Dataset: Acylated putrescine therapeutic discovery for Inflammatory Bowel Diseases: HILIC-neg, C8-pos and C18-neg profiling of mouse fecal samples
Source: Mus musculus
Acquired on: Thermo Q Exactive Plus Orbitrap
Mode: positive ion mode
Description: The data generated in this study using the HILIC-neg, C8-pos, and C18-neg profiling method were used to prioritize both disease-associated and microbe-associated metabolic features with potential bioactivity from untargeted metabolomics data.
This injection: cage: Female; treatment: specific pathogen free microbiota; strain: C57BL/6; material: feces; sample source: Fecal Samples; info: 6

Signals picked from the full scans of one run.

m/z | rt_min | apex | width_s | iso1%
485.360 | 5.40 | 3.4e6 | 4 | 30
445.367 | 5.40 | 3.3e6 | 4 | 29
480.405 | 5.40 | 2.1e6 | 4 | 32
621.416 | 5.40 | 2.1e6 | 4 | 40
363.253 | 5.42 | 8.2e6 | 7 | 24
524.371 | 5.44 | 2.4e7 | 4 | 30
305.247 | 5.44 | 3.7e6 | 6 | -
546.353 | 5.44 | 2.8e6 | 4 | 30
256.263 | 5.44 | 2.8e6 | 32 | -
482.324 | 5.46 | 2.8e6 | 4 | 27
408.308 | 5.53 | 4.8e6 | 4 | 23
367.282 | 5.55 | 2.0e7 | 5 | 22
362.326 | 5.55 | 4.5e6 | 5 | 21
345.300 | 5.55 | 9.5e6 | 5 | 23
485.360 | 5.55 | 7.2e6 | 4 | 32
327.289 | 5.55 | 3.7e6 | 5 | 23
427.357 | 5.57 | 6.9e6 | 5 | 33
445.368 | 5.59 | 5.9e6 | 6 | -
324.290 | 5.63 | 1.9e6 | 4 | 21
328.321 | 5.65 | 2.8e6 | 4 | 21
441.334 | 5.65 | 3.5e6 | 5 | 31
401.341 | 5.65 | 4.1e6 | 4 | 28
236.071 | 5.66 | 6.2e6 | 23 | 11
228.196 | 5.67 | 8.4e6 | 6 | 14
337.271 | 5.67 | 4.0e6 | 4 | 23
244.191 | 5.67 | 2.4e6 | 5 | 15
408.308 | 5.68 | 4.9e6 | 4 | 26
339.287 | 5.68 | 4.4e6 | 4 | 21
242.211 | 5.68 | 2.1e6 | 6 | 16
417.368 | 5.68 | 2.1e6 | 4 | 24
284.295 | 5.70 | 5.7e7 | 5 | 19
306.276 | 5.70 | 8.2e6 | 5 | 20
348.289 | 5.78 | 4.4e6 | 6 | 24
327.227 | 5.79 | 2.5e6 | 3 | 20
407.293 | 5.80 | 2.4e6 | 3 | 23
783.662 | 5.82 | 2.1e6 | 3 | 53
466.329 | 5.82 | 5.0e6 | 4 | -
626.588 | 5.82 | 2.6e6 | 2 | 40
401.342 | 5.82 | 2.5e6 | 5 | -
402.338 | 5.82 | 9.8e6 | 10 | 23
310.310 | 5.85 | 7.0e6 | 6 | -
249.257 | 5.87 | 8.7e6 | 5 | 18
359.315 | 5.87 | 1.4e9 | 5 | 22
376.342 | 5.87 | 6.6e8 | 5 | 23
341.305 | 5.87 | 4.9e8 | 5 | 23
381.297 | 5.87 | 2.4e8 | 8 | 22
739.605 | 5.87 | 1.1e8 | 6 | 48
267.268 | 5.87 | 4.6e7 | 5 | 18
747.591 | 5.87 | 1.7e7 | 7 | 43
285.278 | 5.87 | 1.5e7 | 5 | 21
397.271 | 5.87 | 5.7e6 | 10 | -
746.594 | 5.87 | 4.7e6 | 7 | -
736.597 | 5.87 | 3.7e6 | 3 | 96
801.575 | 5.87 | 2.4e6 | 6 | -
770.576 | 5.87 | 2.1e6 | 4 | -
741.640 | 5.88 | 7.7e6 | 7 | -
557.443 | 5.88 | 4.8e6 | 3 | 67
299.294 | 5.88 | 4.4e6 | 5 | -
742.636 | 5.91 | 3.2e7 | 7 | 49
390.357 | 5.91 | 1.2e7 | 10 | 26
769.573 | 5.91 | 3.3e6 | 6 | -
443.268 | 5.91 | 2.1e6 | 6 | -
416.353 | 5.93 | 4.1e6 | 10 | 28
415.357 | 5.97 | 6.2e6 | 5 | -
460.415 | 5.98 | 9.0e6 | 4 | 32
594.380 | 5.98 | 1.9e6 | 7 | 36
455.349 | 5.98 | 2.0e6 | 5 | 32
413.266 | 6.04 | 4.5e6 | 4 | 27
391.284 | 6.05 | 1.7e7 | 4 | 27
336.326 | 6.06 | 4.8e6 | 5 | 23
369.351 | 6.13 | 8.7e6 | 5 | 29
350.305 | 6.14 | 2.6e6 | 4 | 27
371.315 | 6.15 | 2.5e6 | 4 | 24
429.373 | 6.16 | 1.6e7 | 4 | 32
478.425 | 6.17 | 4.3e6 | 5 | 35
464.410 | 6.18 | 2.3e6 | 4 | 32
469.365 | 6.18 | 1.3e7 | 5 | 31
468.357 | 6.18 | 3.1e6 | 5 | -
463.318 | 6.21 | 3.3e6 | 4 | 30
415.357 | 6.21 | 2.0e6 | 5 | 31
423.326 | 6.21 | 2.8e6 | 4 | 33
417.373 | 6.28 | 2.2e6 | 4 | 30
439.355 | 6.29 | 1.9e6 | 3 | 31
353.266 | 6.30 | 3.6e6 | 28 | 21
427.357 | 6.31 | 4.6e6 | 4 | 31
449.339 | 6.31 | 2.3e6 | 3 | 33
365.303 | 6.34 | 5.1e6 | 4 | 23
367.318 | 6.35 | 1.9e7 | 4 | 23
345.336 | 6.35 | 7.6e6 | 4 | 23
362.363 | 6.36 | 4.2e6 | 4 | 26
312.326 | 6.37 | 3.8e6 | 5 | 24
488.446 | 6.41 | 2.1e6 | 4 | 36
597.412 | 6.44 | 3.0e6 | 4 | 39
451.354 | 6.45 | 3.1e6 | 4 | 31
429.372 | 6.47 | 9.5e6 | 5 | 31
360.323 | 6.50 | 4.1e7 | 5 | 24
369.384 | 6.50 | 1.6e7 | 5 | 25
697.658 | 6.50 | 8.8e6 | 3 | 47
376.297 | 6.50 | 2.0e6 | 5 | 24
338.341 | 6.50 | 2.7e8 | 5 | 24
675.676 | 6.50 | 2.6e7 | 3 | 49
321.315 | 6.50 | 2.4e6 | 5 | -
701.618 | 6.51 | 9.8e6 | 4 | 52
551.424 | 6.51 | 2.7e6 | 6 | 35
746.663 | 6.53 | 4.1e6 | 4 | 52
413.377 | 6.53 | 2.0e6 | 4 | 29
387.347 | 6.54 | 1.7e7 | 4 | 23
431.388 | 6.54 | 4.9e6 | 4 | 35
405.377 | 6.54 | 3.4e6 | 4 | 18
681.650 | 6.54 | 1.9e6 | 3 | 54
369.336 | 6.54 | 4.3e6 | 4 | 25
409.329 | 6.55 | 2.7e7 | 4 | 25
404.373 | 6.55 | 1.3e7 | 4 | -
644.426 | 6.55 | 2.7e6 | 4 | 36
795.668 | 6.55 | 1.9e6 | 3 | 42
622.444 | 6.56 | 5.7e7 | 4 | 35
488.446 | 6.56 | 1.3e7 | 4 | 35
585.412 | 6.59 | 5.9e6 | 4 | 38
580.457 | 6.59 | 3.0e6 | 4 | 41
383.367 | 6.59 | 2.3e6 | 4 | 31
419.316 | 6.63 | 6.8e6 | 11 | -
597.413 | 6.64 | 2.5e6 | 4 | 38
441.298 | 6.65 | 2.6e6 | 9 | -
420.319 | 6.65 | 1.9e6 | 10 | -
425.339 | 6.69 | 3.0e6 | 4 | 30
512.504 | 6.69 | 2.3e6 | 4 | 35
393.315 | 6.74 | 2.3e6 | 4 | 30
450.431 | 6.76 | 2.2e6 | 4 | 32
599.428 | 6.83 | 1.7e7 | 6 | 37
594.473 | 6.83 | 9.3e6 | 5 | 38
397.383 | 6.83 | 6.7e6 | 4 | 29
599.446 | 6.83 | 3.2e6 | 4 | 51
569.433 | 6.83 | 2.8e6 | 5 | 36
653.454 | 6.83 | 1.9e6 | 5 | 45
425.341 | 6.83 | 2.0e6 | 4 | 31
568.427 | 6.84 | 3.8e6 | 10 | -
551.425 | 6.92 | 4.5e6 | 4 | 45
400.378 | 7.01 | 2.9e6 | 4 | 27
601.444 | 7.02 | 3.3e6 | 5 | 37
383.331 | 7.03 | 2.0e6 | 4 | 30
390.394 | 7.04 | 5.4e6 | 4 | 26
479.386 | 7.04 | 2.3e6 | 6 | 37
373.368 | 7.04 | 6.5e6 | 4 | 26
439.394 | 7.04 | 3.4e6 | 5 | 36
395.350 | 7.05 | 1.8e7 | 4 | 25
340.357 | 7.06 | 7.2e6 | 4 | 24
516.478 | 7.11 | 3.5e6 | 4 | -
366.373 | 7.15 | 5.2e6 | 4 | 27
421.365 | 7.15 | 4.5e6 | 4 | 29
431.352 | 7.18 | 2.2e6 | 4 | 33
540.535 | 7.19 | 2.1e6 | 6 | 41
385.346 | 7.19 | 2.3e7 | 4 | 30
407.328 | 7.19 | 3.8e6 | 4 | 30
437.360 | 7.21 | 5.2e6 | 4 | 28
432.405 | 7.21 | 2.2e6 | 3 | 27
397.346 | 7.23 | 1.9e6 | 5 | 33
429.373 | 7.27 | 1.2e7 | 4 | 31
469.365 | 7.27 | 5.6e6 | 4 | 31
416.373 | 7.28 | 3.6e6 | 4 | 22
568.427 | 7.28 | 2.4e6 | 8 | -
409.347 | 7.32 | 1.9e6 | 4 | 32
411.362 | 7.34 | 1.2e7 | 4 | 30
433.344 | 7.34 | 2.6e6 | 4 | 33
442.389 | 7.39 | 7.5e6 | 4 | 30
597.520 | 7.44 | 2.0e6 | 4 | 43
399.362 | 7.46 | 3.1e7 | 4 | 29
421.344 | 7.46 | 4.9e6 | 4 | 30
531.408 | 7.48 | 2.8e6 | 4 | 34
551.425 | 7.51 | 3.0e6 | 5 | 44
433.344 | 7.54 | 2.7e6 | 5 | 31
411.362 | 7.54 | 2.2e7 | 5 | 32
798.549 | 7.55 | 2.8e6 | 5 | 46
409.383 | 7.55 | 2.4e6 | 4 | 36
623.803 | 7.55 | 2.2e6 | 10 | 100
599.446 | 7.56 | 2.6e6 | 6 | 50
569.434 | 7.56 | 2.6e6 | 4 | 41
568.427 | 7.57 | 2.1e6 | 6 | -
468.405 | 7.57 | 2.6e6 | 4 | 30
430.389 | 7.62 | 7.2e6 | 5 | 26
611.536 | 7.67 | 2.2e6 | 5 | 40
568.566 | 7.68 | 5.0e6 | 4 | 39
423.381 | 7.69 | 3.3e6 | 4 | -
756.559 | 7.69 | 2.8e6 | 4 | 40
456.405 | 7.69 | 9.2e6 | 4 | 30
387.362 | 7.69 | 4.2e6 | 4 | 31
418.425 | 7.69 | 3.4e6 | 4 | 27
369.351 | 7.69 | 2.0e6 | 4 | 34
409.344 | 7.70 | 4.9e6 | 4 | 31
401.399 | 7.70 | 2.9e6 | 4 | 27
643.150 | 7.70 | 2.7e6 | 10 | 107
416.365 | 7.71 | 4.3e6 | 4 | 37
413.378 | 7.73 | 9.4e7 | 4 | 32
435.360 | 7.73 | 9.4e6 | 4 | 31
444.420 | 7.73 | 3.9e6 | 9 | 34
825.748 | 7.74 | 2.1e6 | 3 | 64
812.565 | 7.76 | 3.6e6 | 4 | 50
444.441 | 7.77 | 2.4e6 | 5 | 32
449.396 | 7.77 | 3.2e6 | 4 | 30
677.508 | 7.79 | 1.9e6 | 9 | 14
576.499 | 7.82 | 3.6e6 | 13 | 41
